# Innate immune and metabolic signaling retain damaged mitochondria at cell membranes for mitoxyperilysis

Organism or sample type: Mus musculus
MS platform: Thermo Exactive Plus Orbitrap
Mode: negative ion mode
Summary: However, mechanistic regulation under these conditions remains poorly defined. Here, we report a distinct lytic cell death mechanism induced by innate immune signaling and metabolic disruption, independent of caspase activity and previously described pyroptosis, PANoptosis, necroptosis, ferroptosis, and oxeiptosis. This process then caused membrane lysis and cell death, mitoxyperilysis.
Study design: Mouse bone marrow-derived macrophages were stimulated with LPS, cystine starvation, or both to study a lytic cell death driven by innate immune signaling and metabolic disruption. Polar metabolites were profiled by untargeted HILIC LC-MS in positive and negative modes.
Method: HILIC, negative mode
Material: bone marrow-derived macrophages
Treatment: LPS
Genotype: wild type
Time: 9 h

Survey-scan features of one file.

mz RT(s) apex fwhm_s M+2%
178.8151 314 5.6e5 7 -
311.1684 314 5.4e5 14 -
183.1025 314 5.3e5 11 -
213.1132 314 4.4e5 11 -
71.0134 314 4.2e5 11 -
325.1841 314 3.5e5 30 -
75.0084 314 3.5e5 16 -
339.1999 314 3.3e5 14 -
176.8172 314 3.2e5 7 -
297.1527 314 3.0e5 16 -
427.1983 314 1.6e5 9 -
180.0336 316 8.4e5 9 -
449.2488 316 8.1e5 9 -
173.0818 316 6.1e5 11 -
157.0507 316 5.1e5 16 -
165.0194 316 1.9e5 14 -
143.0349 316 1.3e5 11 -
111.0088 318 6.3e5 14 -
871.5749 318 6.1e5 7 -
89.0242 318 5.7e5 26 -
134.8661 318 5.6e5 36 -
72.9927 318 3.6e5 23 -
85.0202 318 3.0e5 9 -
218.6326 318 2.9e5 14 -
897.5526 318 2.8e5 7 -
136.8628 318 2.8e5 16 -
182.4396 318 1.9e5 16 -
60.2281 318 1.9e5 16 -
129.0376 318 1.5e5 19 -
128.9884 318 9.8e4 14 -
281.0591 318 9.1e4 21 -
85.0122 318 7.9e4 12 -
786.5324 321 9.1e5 9 -
788.5483 321 8.7e5 12 -
810.5320 321 7.1e5 9 -
855.5072 321 6.4e5 7 -
847.5743 321 6.1e5 9 -
99.0087 321 5.7e5 14 -
117.9287 321 5.5e5 30 -
117.0557 321 4.8e5 14 -
812.5479 321 4.8e5 9 -
112.1124 321 1.7e5 14 -
202.1084 323 1.0e6 14 -
129.0351 323 5.6e5 19 -
85.0376 323 5.2e5 19 -
211.0222 323 5.0e5 24 -
129.0578 323 4.1e5 19 -
847.5390 323 3.6e5 12 -
85.0174 323 2.0e5 14 -
129.0490 323 1.7e5 19 -
128.9997 323 1.7e5 12 -
85.0157 323 1.3e5 21 -
128.8268 323 8.4e4 14 -
117.0193 325 8.8e5 23 -
760.5178 325 4.7e5 19 -
60.0166 325 4.0e5 30 -
91.6324 325 3.8e5 17 -
85.0504 325 3.7e5 9 -
147.0298 325 3.7e5 14 -
121.0408 325 3.5e5 12 -
155.0018 325 2.6e5 30 -
129.0392 325 1.7e5 16 -
85.0514 325 1.6e5 17 -
118.9268 325 1.6e5 33 -
128.9963 325 1.5e5 19 -
85.0400 325 1.4e5 14 -
129.0429 325 1.3e5 12 -
85.0391 325 1.2e5 12 -
134.8649 328 9.7e5 36 -
134.8946 328 3.3e5 23 -
186.9778 328 2.8e5 22 -
145.0141 328 2.6e5 28 -
135.9450 328 2.0e5 26 -
96.9600 328 1.9e5 24 -
129.0410 328 1.4e5 14 -
116.9726 328 1.4e5 9 -
161.0090 328 1.3e5 14 -
85.0444 328 1.1e5 17 -
85.0520 328 1.1e5 10 -
85.0207 330 3.8e5 17 -
85.0504 330 2.8e5 10 -
433.0363 330 2.4e5 17 -
233.0040 330 1.4e5 14 -
128.9916 330 9.6e4 24 -
320.9675 330 5.9e4 12 -
273.1268 332 6.3e5 28 -
223.7982 332 1.9e5 26 -
75.0083 332 1.5e5 14 -
125.9288 332 1.5e5 110 -
129.0589 332 1.4e5 19 -
265.1476 332 1.1e5 40 -
268.9368 332 7.0e4 19 -
303.0095 335 1.9e5 19 -
226.9176 335 1.5e5 14 -
324.9915 335 1.4e5 12 -
147.9464 335 1.2e5 19 -
259.1112 335 4.2e4 17 -
115.0036 337 6.4e5 43 -
136.9914 337 3.7e5 36 -
135.9451 337 2.0e5 31 -
124.9881 337 1.4e5 27 -
225.7958 337 1.1e5 31 -
300.0393 337 1.1e5 10 -
130.9312 337 1.0e5 10 -
137.9403 337 9.6e4 17 -
219.9501 337 7.6e4 10 -
228.9152 337 7.6e4 19 -
297.0017 337 6.9e4 10 -
221.8004 340 1.9e5 22 -
112.9856 340 8.4e4 172 -
143.9913 340 6.8e4 19 -
269.2483 340 5.8e4 12 -
151.0401 340 5.0e4 12 -
127.8974 342 5.4e5 34 -
168.9893 342 1.3e5 186 -
366.0054 342 6.7e4 15 -
138.8600 342 6.6e4 17 -
188.9750 342 6.0e4 26 -
658.3116 342 5.7e4 27 -
167.8366 344 1.4e5 15 -
169.8336 344 1.0e5 15 -
212.8345 344 1.0e5 19 -
160.8679 344 6.6e4 17 -
239.0146 344 4.9e4 56 -
171.8321 344 4.8e4 12 -
298.9742 344 4.3e4 10 -
158.8708 347 1.9e5 15 -
161.9135 347 9.5e4 51 -
214.8328 347 8.1e4 24 -
160.8690 347 5.7e4 12 -
162.8662 347 4.3e4 17 -
146.9660 349 8.3e5 78 -
141.9237 349 1.5e5 141 -
267.7476 352 4.7e4 27 -
178.8153 357 4.8e5 27 -
176.8172 357 2.9e5 24 -
180.8131 357 1.2e5 24 -
230.9272 357 6.9e4 22 -
259.7310 357 6.7e4 17 -
257.7333 357 6.1e4 19 -
171.8477 359 6.5e5 17 -
222.7646 359 2.8e5 15 -
163.8964 359 2.6e5 17 -
165.8943 359 2.3e5 19 -
224.7625 359 2.2e5 15 -
160.8429 359 1.4e5 12 -
220.7666 359 1.2e5 17 -
248.7675 359 1.1e5 15 -
315.9738 359 1.0e5 15 -
250.7656 359 7.2e4 17 -
162.8408 359 7.1e4 15 -
180.8419 359 5.8e4 19 -
317.9717 359 5.7e4 10 -
258.7819 359 5.5e4 19 -
226.7608 359 5.1e4 12 -
180.8269 359 5.1e4 15 -
178.8439 359 5.1e4 15 -
158.8448 359 5.0e4 15 -
232.9251 359 4.9e4 19 -
184.8227 359 4.7e4 12 -
313.9757 359 4.4e4 15 -
246.7694 359 4.1e4 15 -
182.8247 361 8.9e4 12 -
63.9921 364 3.6e5 93 -
204.8182 364 6.6e4 24 -
150.9209 364 5.0e4 83 -
61.9825 364 4.5e4 24 -
202.8202 364 4.3e4 24 -
62.9849 366 1.4e5 114 -
203.8688 369 5.9e4 86 -
205.8670 369 4.9e4 83 -
115.0401 376 1.1e6 44 -
115.0037 376 6.6e5 61 -
133.9917 376 5.5e4 39 -
180.0335 376 4.4e4 68 -
158.8708 378 1.9e5 44 -
139.9989 378 6.3e4 100 -
282.0309 378 6.1e4 49 -
167.0382 381 9.0e4 41 -
160.8679 381 7.7e4 42 -
167.8366 381 6.4e4 44 -
169.8336 381 5.8e4 42 -
141.0169 383 7.7e4 54 -
223.7983 383 4.8e4 51 -
130.9311 383 4.5e4 37 -
160.8691 383 4.4e4 39 -
214.8328 386 7.5e4 39 -
134.8660 391 1.2e5 56 -
162.8662 391 4.9e4 42 -
281.0277 393 6.4e5 54 -
221.8003 393 5.1e4 54 -
132.8679 396 7.1e5 54 -
152.9863 396 3.6e5 32 4
134.8650 396 3.0e5 54 -
192.9893 405 7.3e4 15 -
136.8631 408 1.2e5 54 -
215.0512 408 8.3e4 78 -
255.2328 410 4.3e5 59 1
189.0179 415 4.9e4 34 -
140.9863 423 2.1e5 34 -
197.0487 423 1.3e5 44 -
171.1389 423 7.0e4 41 -
351.0331 428 1.4e5 22 -
61.9929 428 4.6e4 36 -
288.9913 430 3.0e5 10 -
78.9107 432 5.4e4 10 -
163.8964 435 2.2e5 29 -
165.8943 435 2.2e5 31 -
229.0384 435 1.8e5 29 -
185.0124 435 1.0e5 34 -
80.8972 435 8.2e4 12 -
78.9000 435 7.9e4 10 -
259.7309 435 7.4e4 36 -
82.9457 437 2.3e5 12 -
78.9109 437 1.1e5 10 -
126.9358 440 2.8e5 17 -
128.9330 440 1.6e5 14 -
84.9429 440 1.4e5 14 -
80.9082 440 4.6e4 14 -
181.8422 440 4.3e4 17 -
78.9372 440 4.1e4 17 -
160.8430 442 1.2e6 14 -
224.7624 442 1.2e6 22 -
184.8227 442 6.8e5 17 -
162.8409 442 6.5e5 12 -
158.8449 442 5.2e5 14 -
248.7675 442 4.7e5 24 -
303.6808 442 4.0e5 19 -
250.7655 442 3.9e5 19 -
301.6828 442 3.4e5 17 -
177.8695 442 3.2e5 14 -
246.7695 442 2.2e5 22 -
175.8716 442 1.7e5 12 -
179.8674 442 1.4e5 14 -
165.0225 442 1.3e5 24 -
80.9355 442 1.3e5 12 -
299.6847 442 9.3e4 22 -
78.9250 442 9.2e4 14 -
80.8973 442 9.1e4 24 -
286.7308 442 8.5e4 14 -
80.9252 442 7.5e4 12 -
252.7636 442 7.4e4 19 -
284.7326 442 7.1e4 17 -
274.8219 442 6.9e4 9 -
78.9270 442 6.8e4 12 -
290.0827 442 6.1e4 9 -
313.9758 442 6.0e4 14 -
141.9144 442 4.8e4 12 -
80.9246 442 4.7e4 22 -
198.7987 442 4.3e4 14 -
179.8442 442 4.3e4 14 -
80.9008 442 4.2e4 14 -
78.9329 442 4.2e4 12 -
196.8008 442 4.1e4 12 -
180.8269 444 7.8e5 17 -
220.7666 444 7.7e5 19 -
178.8440 444 4.7e5 17 -
180.8420 444 4.3e5 17 -
216.9810 444 3.5e5 74 -
226.7607 444 3.1e5 19 -
305.6788 444 1.7e5 19 -
232.9250 444 1.3e5 24 -
315.9737 444 1.3e5 17 -
258.7818 444 9.0e4 29 -
276.8198 444 7.6e4 7 -
317.9717 444 6.6e4 17 -
212.9790 444 5.9e4 12 -
218.8958 444 5.5e4 14 -
819.5205 444 5.2e4 10 -
76.9939 444 5.2e4 10 -
307.6767 444 5.1e4 19 -
82.9913 444 4.5e4 17 -
380.9234 444 4.3e4 10 -
230.9271 447 1.5e5 26 -
78.9258 447 1.3e5 19 -
80.9087 447 1.2e5 10 -
78.9111 447 1.2e5 14 -
167.0018 447 1.1e5 29 -
346.9797 447 7.8e4 17 -
158.9390 447 6.4e4 99 -
159.0662 449 1.2e5 60 -
178.8153 452 7.0e5 12 -
176.8172 452 4.1e5 17 -
194.0127 452 9.0e4 43 -
257.7333 452 7.7e4 34 -
771.5217 452 6.9e4 15 -
182.8103 452 4.5e4 17 -
773.5375 454 4.5e5 17 -
281.0591 454 1.4e5 22 -
151.0433 454 6.1e4 14 -
747.5208 456 1.7e5 15 -
745.5046 456 1.1e5 15 -
180.8133 456 9.8e4 24 -
775.5539 456 7.2e4 15 -
170.9968 459 2.6e5 22 -
110.9757 459 2.4e5 36 -
196.0282 459 8.9e4 12 -
314.0251 459 7.6e4 17 -
719.4894 459 5.2e4 12 -
146.9658 461 1.7e5 14 -
157.1233 461 1.3e5 79 -
212.8345 461 7.6e4 31 -
143.1076 461 6.8e4 77 -
147.9464 461 6.7e4 26 -
129.0929 461 4.7e4 17 -
85.0085 461 4.2e4 15 -
143.0712 464 1.5e5 12 -
163.0400 464 8.2e4 19 -
214.8327 464 5.3e4 33 -
61.0176 464 4.3e4 17 -
269.1309 466 1.0e6 10 -
169.0869 466 5.3e5 26 -
241.9960 468 9.5e5 14 -
242.9942 468 3.1e5 17 -
143.0349 468 1.0e5 10 -
112.9880 468 6.2e4 131 -
101.0607 471 2.8e5 19 -
137.0276 471 9.7e4 21 -
221.8003 471 8.1e4 24 -
79.9568 471 7.9e4 17 -
211.0585 471 6.6e4 9 -
119.9761 471 4.3e4 34 -
151.0166 473 5.3e5 9 -
153.0137 473 1.5e5 12 -
145.0505 473 1.3e5 14 -
129.0914 473 1.2e5 12 -
223.7982 473 9.4e4 16 -
62.9849 473 7.1e4 50 -
281.0639 473 7.0e4 12 -
127.0402 473 7.0e4 12 -
267.0904 473 6.9e4 55 -
61.9827 473 5.7e4 12 -
138.0195 473 5.0e4 29 -
173.0454 473 4.9e4 21 -
239.0592 476 2.1e5 36 -
171.1026 476 1.8e5 31 -
85.0209 476 1.5e5 9 -
129.0037 476 1.5e5 10 -
135.9450 476 1.5e5 55 -
118.9905 476 1.2e5 7 -
60.0166 476 1.2e5 19 -
183.0331 476 7.8e4 21 -
98.0247 476 7.8e4 24 -
85.0497 476 7.7e4 14 -
265.1475 476 7.6e4 57 -
124.9715 476 7.5e4 109 -
183.9998 476 7.0e4 21 -
339.2000 476 6.2e4 38 -
284.2673 476 6.1e4 38 -
281.2483 476 5.9e4 36 -
162.8661 476 5.8e4 19 -
225.7956 476 5.4e4 26 -
341.1969 476 5.2e4 31 -
87.0085 478 3.9e5 52 -
117.9287 478 2.5e5 64 -
136.9913 478 2.5e5 95 -
196.0283 478 2.4e5 24 -
141.0169 478 2.2e5 28 -
96.9600 478 9.8e4 48 -
248.0796 478 8.6e4 17 -
139.9989 478 7.9e4 53 -
211.0222 478 7.8e4 17 -
265.0747 478 7.5e4 31 -
75.0084 478 5.6e4 14 -
88.0038 478 5.5e4 45 -
61.0176 478 5.4e4 9 -
165.0192 478 5.3e4 40 -
230.9966 478 4.8e4 12 -
130.9311 478 4.8e4 38 -
215.0926 478 4.8e4 9 -
178.0177 478 4.7e4 9 -
87.0449 480 2.7e5 26 -
94.9807 480 1.8e5 52 -
160.8678 480 7.9e4 38 -
78.9857 480 7.0e4 36 -
137.0244 480 6.9e4 50 -
137.9404 480 6.3e4 45 -
80.9649 480 5.7e4 38 -
113.0244 480 5.6e4 50 -
157.0869 483 7.4e4 36 -
124.9054 483 5.7e4 14 -
72.9927 483 5.1e4 24 -
217.1081 483 5.1e4 9 -
183.1026 485 8.5e4 19 -
527.0386 485 5.2e4 19 -
273.1270 485 4.4e4 21 -
177.0323 487 5.4e5 9 -
505.0568 487 4.2e5 24 -
729.0893 487 2.4e5 12 -
438.0263 487 1.4e5 31 -
375.0305 487 1.3e5 19 -
179.0296 487 1.2e5 9 -
79.9568 487 1.0e5 19 -
765.1621 487 8.7e4 17 -
94.9949 487 7.0e4 24 -
68.4706 487 6.7e4 14 -
79.9559 487 6.7e4 14 -
173.9947 487 6.6e4 12 -
824.8681 487 5.6e4 19 -
162.8663 487 5.3e4 17 -
